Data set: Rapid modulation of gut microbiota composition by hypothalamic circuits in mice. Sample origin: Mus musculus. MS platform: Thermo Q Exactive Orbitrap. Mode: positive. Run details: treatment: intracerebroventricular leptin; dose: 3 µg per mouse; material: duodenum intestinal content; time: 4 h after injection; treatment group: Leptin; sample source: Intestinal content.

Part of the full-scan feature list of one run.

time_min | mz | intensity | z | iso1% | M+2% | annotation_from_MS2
29.76 | 95.0604 | 7.4e6 | 1 | 6 | - | C5H7N2+
29.87 | 83.0604 | 6.5e7 | - | - | - |
29.87 | 90.0913 | 3.3e6 | - | - | - |
29.98 | 130.0863 | 2.4e6 | - | - | - | C6H12NO2+
30.30 | 83.0604 | 4.9e7 | - | - | - |
30.41 | 81.0448 | 1.6e7 | - | - | - |
30.41 | 90.0913 | 3.3e6 | - | - | - |
30.62 | 81.0448 | 1.6e7 | - | - | - |
30.68 | 83.0604 | 5.6e7 | - | - | - |
30.89 | 83.0604 | 5.5e7 | 1 | 5 | - |
30.89 | 144.9821 | 2.1e6 | - | - | - |
30.94 | 132.1019 | 2.9e6 | - | - | - | C6H14NO2+
31.16 | 81.0448 | 1.5e7 | - | - | - | C4H5N2+
31.16 | 151.0614 | 1.8e6 | - | - | - | C6H7N4O+
31.21 | 144.9821 | 2.3e6 | - | - | - |
31.27 | 90.0550 | 2.1e6 | - | - | - |
31.32 | 83.0604 | 5.5e7 | - | - | - |
31.64 | 81.0448 | 1.6e7 | 1 | 5 | - | C4H5N2+
31.64 | 130.0863 | 2.7e6 | - | - | - | C6H12NO2+
31.64 | 144.9821 | 2.5e6 | - | - | - |
31.91 | 83.0604 | 5.2e7 | - | - | - |
32.02 | 83.0604 | 5.6e7 | - | - | - |
32.02 | 132.1019 | 2.9e6 | - | - | - |
32.08 | 130.0863 | 2.6e6 | - | - | - | C6H12NO2+
32.08 | 90.0550 | 2.0e6 | - | - | - |
32.08 | 151.0614 | 1.8e6 | - | - | - | C6H7N4O+
32.29 | 84.0637 | 2.6e6 | - | - | - |
32.35 | 95.0604 | 7.2e6 | - | - | - | C5H7N2+
32.35 | 144.9821 | 2.9e6 | - | - | - |
32.61 | 90.0549 | 1.9e6 | - | - | - |
